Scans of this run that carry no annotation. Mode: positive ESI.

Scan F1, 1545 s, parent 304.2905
118.0857 (16), 123.0899 (12), 146.9309 (11), 158.9838 (13), 163.0202 (13), 176.9147 (12), 179.0395 (11), 181.1047 (14), 190.9347 (11), 196.9473 (13), 220.9418 (16), 236.9544 (11), 237.8756 (17), 242.2482 (11), 256.2634 (100), 257.1429 (13), 257.2696 (12), 286.2781 (33)

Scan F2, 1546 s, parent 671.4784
78.0367 (7), 129.1030 (75), 130.1072 (7), 169.0972 (13), 186.1252 (100), 187.1257 (28), 241.1459 (8), 243.1452 (11), 304.8712 (7), 356.2997 (7), 404.2442 (7), 435.3369 (10), 436.3467 (10), 453.3456 (11), 538.4371 (11), 548.4233 (7), 566.4203 (19), 567.4353 (10)

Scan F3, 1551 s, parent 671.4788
129.1049 (50), 130.1023 (16), 133.1027 (7), 186.1246 (100), 197.1593 (14), 208.1116 (8), 211.2153 (8), 242.1866 (11), 243.1460 (17), 268.2240 (13), 347.2228 (15), 453.3401 (9), 454.3459 (8), 542.8392 (7), 549.4354 (8), 566.4213 (21), 567.4274 (7), 671.4765 (8)

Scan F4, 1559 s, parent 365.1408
119.1012 (26), 139.0121 (26), 171.1312 (27), 214.0772 (27), 221.0011 (25), 221.0721 (28), 233.1887 (48), 265.1092 (27), 292.9296 (37), 295.0775 (25), 300.8827 (34), 302.2075 (26), 305.8685 (33), 319.3893 (34), 361.1599 (33), 362.2369 (38), 363.1763 (36), 365.1354 (100)

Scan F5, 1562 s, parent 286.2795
145.0547 (21), 163.0052 (16), 175.1527 (18), 176.1515 (16), 177.1187 (20), 185.9103 (18), 187.9302 (17), 191.9585 (18), 198.9269 (16), 201.1207 (18), 213.9901 (19), 215.0618 (17), 243.9507 (18), 268.2657 (100), 268.9817 (20), 269.0502 (18), 269.2614 (26), 270.2844 (18)

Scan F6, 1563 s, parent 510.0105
140.0669 (46), 149.0549 (44), 151.0913 (47), 165.1345 (54), 176.9917 (42), 184.1010 (45), 217.0815 (49), 221.1225 (48), 225.1173 (50), 267.2557 (44), 275.1310 (49), 324.2873 (100), 349.8405 (50), 388.9096 (54), 412.0541 (43), 412.8739 (53), 476.2705 (54), 506.3475 (62)

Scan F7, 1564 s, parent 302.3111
120.0820 (18), 128.0678 (20), 161.1043 (19), 164.9790 (20), 188.0802 (18), 226.1508 (18), 229.1178 (16), 233.0654 (17), 235.0274 (18), 240.2658 (25), 240.9722 (20), 250.2016 (16), 258.2805 (58), 258.3117 (18), 277.0738 (17), 279.0865 (17), 284.2938 (100), 285.2892 (25)

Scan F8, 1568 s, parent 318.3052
130.0555 (51), 134.9466 (68), 136.9450 (51), 144.0792 (51), 148.0103 (68), 149.0597 (100), 149.8619 (54), 157.1038 (57), 160.9704 (49), 183.9147 (57), 223.1517 (49), 226.1296 (58), 227.0874 (52), 239.8774 (59), 254.1641 (53), 264.2768 (53), 281.9001 (48), 285.0202 (53)

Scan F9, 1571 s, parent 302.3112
180.9499 (2), 220.9215 (2), 240.2704 (3), 258.2800 (12), 259.2827 (2), 284.2957 (51), 285.2983 (9), 286.3057 (2), 300.3107 (2), 302.3068 (100)

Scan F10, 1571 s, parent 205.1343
120.9511 (66), 121.9654 (34), 132.9010 (53), 132.9615 (67), 134.9375 (36), 138.9633 (50), 140.9565 (42), 140.9932 (47), 145.0021 (43), 146.0623 (36), 149.0695 (40), 149.1205 (33), 150.9845 (51), 156.9719 (32), 159.9781 (41), 160.9736 (100), 168.9149 (41), 171.0975 (29)

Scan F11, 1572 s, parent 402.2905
123.1143 (6), 130.1078 (6), 132.0669 (11), 158.1175 (16), 172.1030 (6), 174.0763 (82), 174.1040 (8), 175.0822 (9), 230.1420 (100), 264.2706 (6), 280.9731 (6), 286.2032 (31), 286.2672 (7), 286.9893 (7), 287.2050 (9), 305.1113 (7), 342.2635 (11), 343.2632 (10)

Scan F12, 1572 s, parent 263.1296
131.0048 (34), 138.9892 (100), 162.9367 (38), 179.1303 (35), 182.0911 (40), 189.9691 (34), 200.9296 (33), 207.0747 (62), 209.9920 (34), 218.9359 (58), 222.0193 (37), 223.0753 (32), 231.1810 (46), 244.9597 (39), 259.2835 (58), 261.0930 (41), 261.1255 (70), 261.1495 (42)

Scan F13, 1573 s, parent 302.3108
137.1056 (2), 223.8539 (2), 240.2699 (8), 257.2717 (2), 258.2808 (12), 259.2862 (4), 263.9064 (3), 279.0862 (2), 284.2956 (49), 285.1545 (2), 285.3017 (10), 302.3072 (100)

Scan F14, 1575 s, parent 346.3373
132.1020 (5), 150.1160 (3), 240.2697 (4), 284.2957 (100), 285.3009 (13), 286.3077 (3), 328.3236 (6), 346.3333 (22)

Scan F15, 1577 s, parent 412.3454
128.0654 (12), 154.0681 (6), 163.9382 (7), 238.1131 (8), 240.1301 (7), 260.9130 (7), 279.0763 (8), 284.8927 (6), 285.8736 (7), 296.1989 (7), 316.8963 (8), 334.8672 (7), 351.0388 (6), 351.3183 (6), 366.9554 (7), 377.3040 (6), 393.2347 (6), 412.3408 (100)

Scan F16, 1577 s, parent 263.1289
121.0984 (34), 138.9874 (66), 140.9839 (23), 146.9744 (27), 154.9839 (36), 178.1177 (23), 179.0344 (32), 188.0936 (23), 201.0529 (26), 205.1346 (30), 207.0745 (42), 218.9294 (41), 229.0589 (34), 236.9418 (29), 243.1025 (38), 259.2816 (39), 261.1292 (31), 263.1288 (100)

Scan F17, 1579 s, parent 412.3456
130.9483 (9), 133.0982 (6), 140.9601 (7), 186.1380 (6), 191.1246 (7), 214.1336 (7), 218.0404 (7), 240.8671 (7), 256.8786 (7), 271.1741 (6), 280.1602 (6), 287.3581 (7), 292.9058 (9), 323.2256 (7), 341.1182 (6), 369.3169 (6), 399.1953 (6), 412.3404 (100)

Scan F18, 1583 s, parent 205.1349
120.9553 (100), 121.0297 (22), 122.0754 (5), 122.9425 (22), 124.0761 (17), 124.9481 (25), 126.9610 (32), 135.0139 (18), 138.0552 (22), 138.0856 (23), 138.9655 (15), 139.0047 (26), 140.9675 (17), 150.9794 (21), 156.9696 (17), 158.9689 (22), 160.9668 (34)

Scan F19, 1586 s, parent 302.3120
240.2694 (15), 241.2709 (4), 256.2680 (3), 258.2793 (22), 284.2959 (100), 285.2979 (16), 286.3057 (4)

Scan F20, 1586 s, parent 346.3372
240.2676 (5), 284.2960 (100), 285.2993 (23), 328.3224 (8), 346.3322 (19)

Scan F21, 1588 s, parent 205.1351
120.9550 (20), 125.9874 (39), 126.0572 (22), 132.9675 (37), 138.9572 (20), 139.9588 (21), 141.9368 (22), 150.9711 (66), 156.9543 (24), 156.9794 (28), 159.9177 (20), 160.9702 (100), 166.9651 (27), 169.0359 (24), 177.0630 (25), 178.1256 (39), 189.0428 (22), 201.1229 (21)

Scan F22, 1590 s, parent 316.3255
117.9755 (31), 140.9601 (35), 169.0282 (31), 172.1212 (41), 174.9054 (31), 175.8929 (29), 192.9432 (29), 194.9147 (58), 198.1091 (36), 201.0755 (29), 207.0399 (33), 214.8868 (37), 223.0604 (31), 235.0608 (35), 238.8654 (30), 262.9565 (29), 298.3350 (31), 316.3233 (100)

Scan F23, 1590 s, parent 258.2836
136.9381 (37), 139.0098 (38), 149.8985 (37), 161.0563 (44), 178.9333 (43), 194.9036 (59), 200.9282 (40), 201.9279 (43), 216.9315 (100), 218.9307 (38), 228.0654 (38), 234.9350 (60), 234.9580 (38), 236.9418 (78), 237.9536 (42), 238.0947 (39), 239.0406 (38), 245.0730 (44)

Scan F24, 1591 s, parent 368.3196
80.0610 (71), 127.0594 (88), 145.0691 (76), 151.0180 (74), 151.1525 (73), 173.0930 (65), 174.0964 (82), 174.1358 (77), 181.0569 (88), 184.0821 (73), 185.1898 (88), 195.0259 (100), 197.0666 (65), 209.9401 (65), 232.0950 (73), 242.8959 (71), 305.1843 (68), 324.2803 (89)

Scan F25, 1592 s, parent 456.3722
119.0796 (4), 157.1012 (4), 194.0192 (4), 212.9007 (4), 239.0807 (4), 262.9792 (4), 268.9360 (3), 280.1138 (4), 284.9366 (4), 286.8900 (4), 303.1521 (4), 305.1218 (4), 326.0085 (3), 363.1678 (4), 369.2522 (4), 377.0030 (4), 450.4211 (4), 456.3654 (100)

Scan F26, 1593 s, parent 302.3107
118.9928 (8), 133.0638 (9), 136.9312 (8), 144.0889 (8), 188.1401 (8), 207.9999 (9), 212.0080 (8), 212.2368 (8), 230.9331 (8), 234.9542 (8), 240.2720 (23), 258.2798 (19), 263.9163 (10), 268.2987 (31), 284.2927 (23), 284.3528 (8), 299.0497 (8), 302.3066 (100)

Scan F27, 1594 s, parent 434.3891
133.1072 (9), 156.8946 (8), 168.0989 (8), 195.1147 (9), 200.0281 (9), 240.2701 (9), 242.9083 (9), 266.2902 (15), 271.8263 (8), 275.1162 (9), 284.2966 (15), 328.3234 (100), 328.7896 (10), 329.3272 (48), 372.3452 (59), 373.3594 (9), 431.2572 (8), 434.3857 (45)

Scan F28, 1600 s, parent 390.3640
132.1027 (12), 146.1183 (20), 149.0203 (4), 240.2694 (9), 266.2871 (5), 284.2980 (3), 328.3216 (100), 329.3251 (20), 330.3327 (4)

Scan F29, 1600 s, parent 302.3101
116.9066 (12), 124.0870 (14), 154.1742 (12), 156.1706 (13), 157.1756 (12), 158.1864 (18), 160.1088 (12), 198.9649 (21), 227.8807 (21), 240.2709 (100), 241.2314 (12), 241.2726 (21), 268.3011 (43), 269.3012 (13), 282.2776 (14), 284.2930 (42), 285.2967 (16), 302.3116 (29)

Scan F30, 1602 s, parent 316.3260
105.0892 (13), 142.9287 (13), 148.9917 (15), 181.9300 (13), 195.1230 (13), 210.0869 (13), 218.1932 (23), 220.2038 (13), 250.9253 (14), 254.2910 (13), 257.1878 (13), 261.1282 (13), 270.2844 (21), 272.2984 (13), 278.8206 (13), 286.9100 (13), 299.3247 (13), 316.3234 (100)

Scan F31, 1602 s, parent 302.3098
132.9973 (30), 144.9110 (26), 156.1759 (47), 157.1022 (28), 176.9810 (30), 186.1215 (29), 212.0340 (27), 221.9247 (27), 237.8933 (28), 240.2701 (99), 241.2723 (31), 252.2718 (61), 253.2747 (29), 262.2578 (35), 264.2691 (58), 265.2605 (28), 268.2965 (100), 284.2934 (37)

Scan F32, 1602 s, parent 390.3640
132.1030 (9), 133.1005 (10), 146.1182 (20), 149.0236 (20), 158.9698 (6), 176.1329 (6), 194.1400 (11), 205.1306 (8), 224.1010 (6), 229.1085 (6), 235.0010 (6), 240.2709 (16), 264.9109 (6), 316.3267 (6), 328.3208 (100), 329.3273 (24), 330.3194 (10), 390.3612 (28)

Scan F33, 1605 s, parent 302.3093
118.9211 (24), 133.0362 (24), 148.8946 (24), 149.0597 (23), 156.1767 (40), 156.9568 (25), 158.1877 (30), 197.0274 (29), 200.1067 (26), 240.2702 (28), 248.9511 (26), 253.2647 (23), 258.2718 (27), 260.9450 (27), 264.2663 (56), 265.0662 (29), 268.3018 (100), 284.3279 (39)

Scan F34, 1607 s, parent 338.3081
143.0213 (20), 167.0896 (18), 172.0584 (17), 180.9524 (20), 185.9263 (18), 186.9306 (16), 187.0341 (16), 198.9662 (18), 216.9880 (16), 225.1557 (18), 240.0282 (22), 240.1854 (19), 240.2335 (100), 290.8978 (19), 303.2625 (16), 304.2675 (19), 304.3195 (18), 307.1496 (17)

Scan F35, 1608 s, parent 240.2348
114.9583 (27), 119.0881 (32), 120.0447 (23), 130.0632 (24), 132.9329 (27), 147.0225 (23), 156.8844 (23), 159.0412 (24), 159.0704 (100), 167.9080 (25), 172.0761 (62), 172.9725 (26), 181.9835 (25), 184.0762 (24), 194.9451 (27), 199.9153 (25), 219.0749 (26), 236.1013 (24)

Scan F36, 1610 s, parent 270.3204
106.0308 (12), 115.0434 (10), 122.9861 (11), 133.1140 (11), 135.0503 (10), 144.0074 (11), 145.0975 (11), 154.9700 (11), 156.1691 (17), 156.2026 (11), 158.1898 (100), 159.0644 (20), 159.1964 (20), 160.9197 (12), 180.9227 (11), 210.9232 (13), 219.0718 (11), 240.7710 (12)

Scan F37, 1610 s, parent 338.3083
151.0664 (22), 162.1302 (19), 167.9336 (21), 176.0851 (19), 183.1847 (23), 206.8996 (23), 207.0827 (19), 212.9205 (20), 235.0299 (22), 240.2352 (100), 242.9945 (20), 243.9035 (26), 246.2038 (26), 250.9312 (23), 254.9759 (21), 286.9465 (22), 294.1862 (21), 295.1858 (24)

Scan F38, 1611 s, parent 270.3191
66.9960 (10), 132.0770 (9), 134.9420 (8), 136.9334 (15), 152.1539 (11), 156.1777 (22), 158.1911 (76), 159.0675 (8), 163.1115 (9), 172.0820 (9), 172.9961 (9), 182.9318 (9), 186.9935 (10), 198.9327 (8), 219.0398 (8), 251.9342 (8), 256.1207 (9), 270.3169 (100)

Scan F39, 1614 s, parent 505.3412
124.9368 (5), 161.1648 (6), 215.1317 (6), 224.9054 (6), 225.1142 (6), 249.0548 (5), 260.7429 (6), 264.1671 (6), 277.1106 (6), 322.2719 (15), 334.0709 (5), 342.8828 (5), 410.8682 (6), 441.0928 (6), 452.3134 (6), 489.2337 (7), 502.3425 (8), 505.3366 (100)

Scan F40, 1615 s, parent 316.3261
138.1273 (66), 139.0121 (70), 151.0765 (62), 158.8908 (51), 185.0490 (55), 186.9336 (56), 194.1769 (52), 199.9717 (59), 210.1561 (64), 217.0285 (55), 221.8917 (58), 233.1198 (60), 240.9318 (65), 264.0829 (72), 270.2744 (53), 298.3166 (100), 299.3108 (73), 311.0125 (52)

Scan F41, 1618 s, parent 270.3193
101.1279 (8), 120.9638 (9), 124.1091 (7), 130.9983 (8), 134.9512 (7), 144.0482 (9), 148.0878 (7), 156.1739 (8), 158.1907 (100), 159.0664 (6), 159.1947 (12), 179.0477 (6), 214.9888 (6), 215.0354 (7), 217.8995 (7), 226.0967 (6), 249.9247 (6), 270.3169 (71)

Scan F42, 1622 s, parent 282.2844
118.9195 (54), 128.0723 (50), 136.9319 (56), 137.1151 (52), 139.1060 (57), 140.9484 (60), 161.9989 (54), 168.9249 (56), 170.0536 (55), 212.1760 (55), 212.9239 (54), 214.9510 (67), 220.9005 (50), 237.9046 (56), 252.2667 (52), 265.2736 (59), 266.2867 (100), 282.2833 (54)

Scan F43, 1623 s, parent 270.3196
73.0361 (9), 110.0342 (11), 120.0505 (10), 123.1188 (10), 134.9398 (10), 137.9242 (9), 155.9273 (11), 156.1723 (20), 158.1899 (100), 159.0693 (12), 160.0717 (9), 160.2070 (9), 173.9364 (10), 208.9876 (10), 211.0161 (10), 234.9601 (9), 254.9226 (9), 270.3159 (73)

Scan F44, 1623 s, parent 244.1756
81.0730 (5), 121.0623 (5), 130.0670 (8), 143.9051 (5), 146.0599 (7), 147.9234 (5), 148.8560 (5), 148.9506 (6), 158.0614 (6), 158.8709 (5), 159.0686 (100), 160.0742 (21), 160.9933 (5), 162.0597 (5), 172.0749 (28), 173.0850 (7), 184.0739 (6), 244.1726 (22)

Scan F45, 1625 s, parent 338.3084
130.0737 (50), 151.0570 (49), 168.9299 (58), 180.9524 (100), 181.8522 (47), 185.0084 (56), 224.1247 (48), 228.8948 (46), 233.0712 (47), 235.9120 (53), 239.0497 (47), 240.2348 (80), 264.1378 (48), 276.9246 (53), 294.9169 (69), 296.3037 (49), 335.2347 (45), 335.2602 (50)

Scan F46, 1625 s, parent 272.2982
75.8859 (18), 116.9345 (38), 138.9629 (15), 142.9144 (16), 148.9796 (15), 156.1716 (31), 158.1915 (87), 159.0674 (22), 159.1958 (24), 160.1742 (19), 186.0538 (17), 196.9490 (16), 198.9307 (46), 202.1115 (15), 216.9411 (24), 223.0553 (16), 234.9711 (16), 270.3179 (100)

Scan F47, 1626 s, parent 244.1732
121.9060 (5), 130.9937 (4), 137.0172 (5), 138.9584 (4), 144.0481 (7), 154.0730 (5), 158.0605 (7), 159.0694 (100), 160.0435 (4), 160.0730 (11), 161.0710 (7), 166.9638 (4), 172.0768 (22), 173.0765 (9), 173.0997 (4), 175.9772 (5), 231.9281 (5), 244.1695 (41)

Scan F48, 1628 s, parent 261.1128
56.0083 (37), 121.0776 (33), 126.9697 (33), 158.0543 (58), 159.0646 (100), 162.0584 (31), 162.9392 (33), 168.8990 (33), 170.9077 (32), 174.9836 (36), 182.0964 (31), 191.9612 (32), 198.9236 (78), 201.9336 (31), 208.9990 (37), 216.9328 (69), 218.9375 (50), 219.0311 (38)

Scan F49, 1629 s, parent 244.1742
85.0891 (5), 98.8869 (5), 114.9966 (5), 121.0688 (5), 128.0465 (5), 130.0651 (12), 131.1008 (5), 144.0807 (4), 146.9504 (5), 156.8251 (5), 158.0614 (6), 159.0684 (100), 159.1207 (5), 160.0724 (9), 172.0772 (42), 173.0785 (11), 184.0797 (4), 185.0924 (5)

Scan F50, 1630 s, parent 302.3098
213.9173 (11), 221.0840 (12), 232.1585 (11), 238.9946 (12), 240.2463 (11), 245.8986 (16), 247.1975 (13), 252.2710 (22), 254.2873 (16), 263.9001 (15), 264.2737 (17), 265.2690 (17), 282.2763 (100), 283.2842 (29), 284.2953 (74), 285.3020 (22), 299.1089 (20), 302.3088 (35)

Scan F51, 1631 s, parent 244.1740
85.0011 (4), 105.0872 (4), 107.0097 (4), 130.0648 (13), 130.9756 (4), 136.9521 (4), 144.8632 (5), 158.0588 (7), 159.0685 (100), 160.0722 (17), 160.1057 (4), 161.0770 (5), 172.0775 (62), 173.0828 (8), 177.0472 (4), 186.0885 (4), 217.0697 (5), 244.1703 (31)

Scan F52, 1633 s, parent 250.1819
88.0340 (57), 121.9499 (46), 140.9176 (49), 160.9116 (49), 161.1093 (51), 164.9786 (49), 165.8967 (100), 167.9210 (59), 177.0842 (47), 183.9202 (50), 190.9460 (48), 198.8234 (57), 200.8613 (55), 201.9505 (48), 202.0212 (70), 216.9506 (52), 231.9555 (48), 246.1700 (49)

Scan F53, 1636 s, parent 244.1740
73.9036 (3), 121.0754 (3), 130.0623 (10), 146.0580 (5), 152.0044 (3), 158.0607 (5), 159.0681 (100), 160.0732 (15), 172.0783 (23), 173.0787 (6), 174.0935 (4), 177.0385 (5), 184.0764 (4), 242.1558 (5), 244.1713 (50)

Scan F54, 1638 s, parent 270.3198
50.0786 (4), 56.0396 (5), 132.0839 (5), 145.1026 (4), 155.0619 (4), 156.0887 (5), 156.1776 (11), 157.1762 (7), 158.1906 (100), 158.9411 (5), 159.1933 (12), 162.9164 (6), 162.9494 (5), 198.0941 (5), 199.1047 (5), 200.9487 (5), 215.0297 (5), 219.0870 (5)

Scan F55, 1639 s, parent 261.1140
125.9546 (38), 126.0282 (45), 135.0044 (43), 142.9240 (40), 144.0793 (42), 159.0650 (91), 163.0814 (40), 164.0350 (39), 182.1071 (41), 183.8339 (40), 186.0938 (65), 198.9156 (51), 200.9297 (79), 214.1646 (57), 216.9393 (52), 218.9369 (100), 219.9266 (39), 236.9469 (43)

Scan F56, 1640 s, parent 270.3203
71.0730 (28), 130.0647 (29), 133.1073 (28), 139.0801 (26), 140.9223 (23), 154.0705 (25), 156.1778 (35), 157.9698 (26), 158.1023 (24), 158.1920 (100), 159.0668 (77), 159.1165 (33), 159.1886 (24), 173.9297 (23), 180.0281 (28), 184.0784 (25), 191.9529 (26), 270.3181 (96)

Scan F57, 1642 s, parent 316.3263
113.1470 (7), 149.0549 (7), 164.9252 (7), 177.1292 (8), 186.0214 (7), 189.0256 (9), 200.1096 (7), 210.9698 (8), 215.9403 (9), 225.0486 (9), 227.0663 (8), 230.9361 (9), 242.8617 (8), 254.2903 (11), 272.2980 (25), 291.9571 (8), 298.3106 (100), 299.3139 (22)

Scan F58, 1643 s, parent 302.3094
136.9823 (30), 139.0848 (27), 140.1727 (32), 155.0396 (32), 159.9328 (30), 160.0898 (28), 178.0699 (32), 201.9251 (29), 209.0593 (37), 211.9153 (30), 212.1121 (26), 213.2489 (30), 223.8689 (33), 254.2803 (100), 255.2808 (34), 256.2926 (31), 266.2849 (51), 284.2932 (26)

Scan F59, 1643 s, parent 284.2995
116.0611 (45), 118.9255 (57), 120.0623 (51), 132.0816 (69), 133.0684 (57), 149.0947 (46), 156.9759 (58), 162.8960 (47), 169.0230 (44), 173.8865 (62), 175.0684 (45), 176.0749 (44), 182.9480 (45), 185.9400 (61), 195.9349 (51), 212.0195 (55), 223.0485 (42), 284.2963 (100)

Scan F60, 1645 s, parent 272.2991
112.9949 (62), 147.1169 (58), 155.0472 (56), 158.9793 (51), 159.0728 (50), 160.2021 (65), 162.9368 (60), 163.1196 (51), 178.9255 (54), 189.9199 (54), 190.9874 (51), 197.1058 (57), 198.0925 (93), 198.1820 (51), 208.9302 (51), 216.9426 (94), 236.9672 (61), 270.3147 (100)

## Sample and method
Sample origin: Homo sapiens
Mass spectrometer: maXis
Preparation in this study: Sputum collected in liquid nitrogen dewar; extracted with ethyl acetate and methanol; 1 hour HPLC run on maXis QTOF.
Sample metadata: material: sputum; clinical group: cystic fibrosis; method: maXis, HPLC 1 hour
Data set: HPLC CF Sputa Ex v St May 2014 maxis
